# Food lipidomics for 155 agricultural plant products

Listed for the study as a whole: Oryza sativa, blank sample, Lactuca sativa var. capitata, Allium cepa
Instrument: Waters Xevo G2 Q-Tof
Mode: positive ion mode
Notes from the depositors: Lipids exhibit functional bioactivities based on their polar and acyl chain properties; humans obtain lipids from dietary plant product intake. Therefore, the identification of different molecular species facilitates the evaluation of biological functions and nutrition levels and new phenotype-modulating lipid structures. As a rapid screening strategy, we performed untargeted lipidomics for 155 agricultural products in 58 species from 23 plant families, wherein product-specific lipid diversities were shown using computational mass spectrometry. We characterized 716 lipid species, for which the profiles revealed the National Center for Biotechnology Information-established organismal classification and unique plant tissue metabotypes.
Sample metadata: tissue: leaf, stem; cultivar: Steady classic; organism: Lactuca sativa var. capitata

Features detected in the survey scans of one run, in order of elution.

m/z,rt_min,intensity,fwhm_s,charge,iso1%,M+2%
162.1382,0.49,3.2e2,2,-,-,-
229.1843,0.49,3.1e2,2,-,-,-
197.0023,0.49,4.5e2,8,-,-,-
169.1245,0.49,4.0e2,5,-,-,-
255.1594,0.49,3.1e2,3,-,-,-
213.0982,0.50,3.4e2,5,-,-,-
170.1321,0.51,4.0e2,3,-,-,-
268.1937,0.52,9.2e2,5,-,-,-
215.1599,0.52,7.6e2,3,-,-,-
315.0908,0.52,4.1e2,4,-,-,-
198.1553,0.52,3.2e2,3,-,-,-
165.1289,0.53,4.6e2,4,-,-,-
182.9891,0.53,4.3e2,8,-,-,-
147.1184,0.54,9.2e2,8,-,-,-
137.0621,0.55,8.6e2,7,-,-,-
175.1146,0.56,6.0e2,7,-,-,-
215.1629,0.57,3.1e2,5,-,-,-
249.2082,0.58,7.4e2,3,-,-,-
170.1360,0.58,4.6e2,3,-,-,-
196.9992,0.60,4.5e2,5,-,-,-
182.9840,0.60,4.3e2,6,-,-,-
257.1886,0.60,3.6e2,7,-,-,-
190.9579,0.60,3.6e2,6,-,-,-
351.2515,0.61,4.7e2,2,-,-,-
275.2040,0.63,3.1e2,2,-,-,-
194.1542,0.63,7.7e2,7,-,-,-
249.2060,0.64,5.3e2,2,-,-,-
144.9853,0.65,7.9e2,4,-,-,-
188.9580,0.65,6.2e2,4,-,-,-
185.1064,0.66,5.5e2,2,-,-,-
275.1957,0.66,4.0e2,2,-,-,-
181.1241,0.67,1.5e3,9,-,-,-
196.9995,0.67,4.8e2,3,-,-,-
146.9839,0.68,5.1e2,3,-,-,-
190.9598,0.69,1.0e3,3,-,-,-
197.0052,0.69,6.0e2,3,-,-,-
351.2580,0.69,4.3e2,3,-,-,-
118.0883,0.69,3.2e2,2,-,-,-
177.1385,0.69,3.0e2,2,-,-,-
182.1275,0.70,3.3e2,1,-,-,-
185.1107,0.71,3.2e2,4,-,-,-
288.2935,0.71,7.9e2,3,-,-,-
288.2912,0.72,1.3e3,9,1,14,-
195.1396,0.73,1.2e3,5,-,-,-
144.9841,0.73,7.7e2,5,-,-,-
289.2885,0.74,3.8e2,2,-,-,-
149.9318,0.74,7.4e2,5,-,-,-
146.9804,0.74,4.5e2,3,-,-,-
237.1774,0.74,3.0e2,2,-,-,-
218.1562,0.75,9.6e2,6,-,-,-
185.1072,0.75,4.4e2,2,-,-,-
182.9892,0.75,3.3e2,6,-,-,-
202.1256,0.76,8.7e2,3,-,-,-
203.0378,0.77,3.8e2,4,-,-,-
184.1005,0.78,4.8e2,4,-,-,-
197.0024,0.79,4.4e2,7,-,-,-
197.0054,0.80,8.3e2,4,-,-,-
170.1268,0.80,5.4e2,4,-,-,-
343.2325,0.80,3.9e2,7,-,-,-
258.1643,0.80,3.4e2,4,-,-,-
202.1186,0.81,3.2e2,3,-,-,-
155.9749,0.82,3.3e2,6,-,-,-
289.2936,0.82,3.2e2,4,-,-,-
257.1644,0.83,1.5e3,8,-,-,-
283.1807,0.83,3.7e2,6,-,-,-
199.1712,0.83,4.8e2,3,-,-,-
182.9859,0.84,3.6e2,5,-,-,-
276.1993,0.85,4.0e2,2,-,-,-
135.1198,0.86,3.7e2,2,-,-,-
163.0764,0.87,1.3e3,7,-,-,-
153.1289,0.87,4.2e2,2,-,-,-
146.9830,0.87,3.8e2,5,-,-,-
171.1511,0.87,3.4e2,6,-,-,-
144.9812,0.88,8.0e2,3,-,-,-
170.1311,0.88,4.6e2,5,-,-,-
197.0085,0.88,4.1e2,4,-,-,-
118.0868,0.88,3.8e2,2,-,-,-
311.1662,0.89,3.0e2,2,-,-,-
135.1165,0.89,6.5e2,2,-,-,-
147.9331,0.90,8.0e2,7,-,-,-
149.9323,0.90,6.2e2,4,-,-,-
146.9864,0.90,4.2e2,3,-,-,-
209.1953,0.90,3.4e2,4,-,-,-
256.1308,0.90,3.1e2,1,-,-,-
144.9858,0.90,6.8e2,2,-,-,-
299.0932,0.90,5.6e2,2,-,-,-
325.2357,0.90,4.4e2,5,-,-,-
294.2144,0.91,9.7e2,4,-,-,-
196.9990,0.91,7.5e2,1,-,-,-
325.2504,0.92,4.3e2,3,-,-,-
182.1234,0.93,4.6e2,2,-,-,-
220.1755,0.94,4.1e2,3,-,-,-
190.9629,0.95,3.4e2,4,-,-,-
294.2101,0.97,9.5e2,6,-,-,-
221.1203,0.97,8.8e2,5,-,-,-
299.1726,0.97,5.0e2,2,-,-,-
317.1935,0.98,8.9e2,8,-,-,-
454.3186,1.01,5.4e2,7,-,-,-
171.1526,1.01,3.5e2,3,-,-,-
171.1466,1.02,6.9e2,5,-,-,-
118.0838,1.02,4.3e2,3,-,-,-
203.1036,1.03,3.0e2,1,-,-,-
170.1271,1.03,4.9e2,4,-,-,-
294.2037,1.04,1.1e3,2,-,-,-
391.2706,1.04,3.9e2,2,-,-,-
283.1844,1.04,3.7e2,3,-,-,-
182.9832,1.04,3.0e2,2,-,-,-
149.9303,1.05,8.4e2,6,-,-,-
144.9777,1.05,5.5e2,2,-,-,-
144.9841,1.06,1.0e3,1,-,-,-
221.1178,1.06,8.7e2,1,-,-,-
146.9836,1.06,4.0e2,1,-,-,-
295.2094,1.06,4.0e2,1,-,-,-
181.1226,1.06,3.3e2,3,-,-,-
241.2071,1.07,5.5e2,3,-,-,-
600.4176,1.08,6.1e2,3,-,-,-
190.9578,1.09,6.0e2,9,-,-,-
170.1321,1.09,4.0e2,2,-,-,-
144.9817,1.11,6.4e2,3,-,-,-
385.2221,1.11,3.4e2,2,-,-,-
297.1908,1.11,6.7e2,2,-,-,-
146.9805,1.12,4.0e2,4,-,-,-
373.2471,1.12,7.1e2,3,-,-,-
181.1183,1.13,4.0e2,4,-,-,-
144.9785,1.13,3.2e2,2,-,-,-
157.0819,1.14,3.1e2,2,-,-,-
182.9801,1.15,3.7e2,2,-,-,-
170.1287,1.15,7.9e2,2,-,-,-
453.3063,1.15,5.1e2,2,-,-,-
600.4097,1.17,9.2e2,9,1,39,-
275.1983,1.17,3.7e2,2,-,-,-
170.1324,1.18,4.6e2,4,-,-,-
309.2138,1.18,3.4e2,2,-,-,-
599.3895,1.19,1.2e3,4,-,-,-
391.2594,1.19,5.3e2,3,-,-,-
278.2189,1.19,4.3e2,1,-,-,-
171.1468,1.19,3.1e2,3,-,-,-
317.2810,1.19,3.1e2,3,-,-,-
188.9573,1.20,7.8e2,21,-,-,-
190.9593,1.20,7.2e2,4,-,-,-
197.0001,1.21,5.6e2,5,-,-,-
181.1196,1.21,3.4e2,7,-,-,-
277.2159,1.21,1.3e3,6,-,-,-
149.9329,1.21,8.0e2,2,-,-,-
311.1084,1.21,4.4e2,2,-,-,-
325.1910,1.21,4.0e2,4,-,-,-
700.3664,1.22,3.5e2,3,-,-,-
695.4157,1.23,9.8e2,4,-,-,-
235.0459,1.24,1.2e3,3,-,-,-
170.1289,1.24,7.7e2,2,-,-,-
316.3227,1.24,6.0e2,3,-,-,-
265.1469,1.24,3.1e2,2,-,-,-
498.3004,1.24,3.5e2,1,-,-,-
677.3767,1.24,8.4e2,2,-,-,-
497.3124,1.25,8.6e2,3,-,-,-
699.3567,1.25,1.5e3,8,-,-,-
600.4263,1.25,4.6e2,1,-,-,-
147.9341,1.26,9.3e2,2,-,-,-
311.1140,1.26,7.9e2,4,-,-,-
326.1420,1.26,8.5e2,3,-,-,-
267.1713,1.26,4.9e2,3,-,-,-
300.9902,1.26,4.0e2,3,-,-,-
150.0240,1.26,3.3e2,2,-,-,-
695.4050,1.27,8.9e2,2,-,-,-
300.9950,1.27,4.2e2,3,-,-,-
167.0327,1.27,3.8e2,3,-,-,-
182.9833,1.27,3.4e2,4,-,-,-
310.1221,1.27,1.2e3,2,-,-,-
170.1319,1.27,3.5e2,2,-,-,-
206.0910,1.27,3.1e2,1,-,-,-
353.2661,1.27,1.4e3,7,-,-,-
601.4192,1.27,6.0e2,2,-,-,-
191.0692,1.28,5.2e2,2,-,-,-
267.1767,1.28,3.8e2,2,-,-,-
235.0449,1.28,1.1e3,2,-,-,-
209.0789,1.28,6.3e2,3,-,-,-
207.0453,1.28,4.4e2,2,-,-,-
253.2176,1.29,3.0e2,1,-,-,-
518.3237,1.29,1.2e3,3,-,-,-
144.9847,1.29,4.7e2,2,-,-,-
700.3514,1.29,4.2e2,6,1,61,-
149.9312,1.30,1.0e3,6,-,-,-
205.0849,1.30,8.4e2,4,-,-,-
331.0947,1.30,3.0e2,2,-,-,-
695.3991,1.30,8.1e2,6,-,-,-
615.3965,1.31,3.2e2,2,-,-,-
181.1228,1.31,3.1e2,2,-,-,-
190.9588,1.31,7.7e2,13,-,-,-
144.9809,1.31,4.8e2,5,-,-,-
146.9792,1.32,4.1e2,1,-,-,-
518.2972,1.32,4.0e2,3,-,-,-
277.2176,1.32,3.7e2,2,-,-,-
515.3282,1.33,4.0e2,4,-,-,-
696.4194,1.33,3.7e2,5,-,-,-
213.1792,1.33,4.7e2,2,-,-,-
207.1625,1.33,3.5e2,3,-,-,-
383.2667,1.33,5.2e2,2,-,-,-
170.1276,1.34,4.9e2,3,-,-,-
181.1204,1.34,4.8e2,4,-,-,-
265.1457,1.34,4.8e2,2,-,-,-
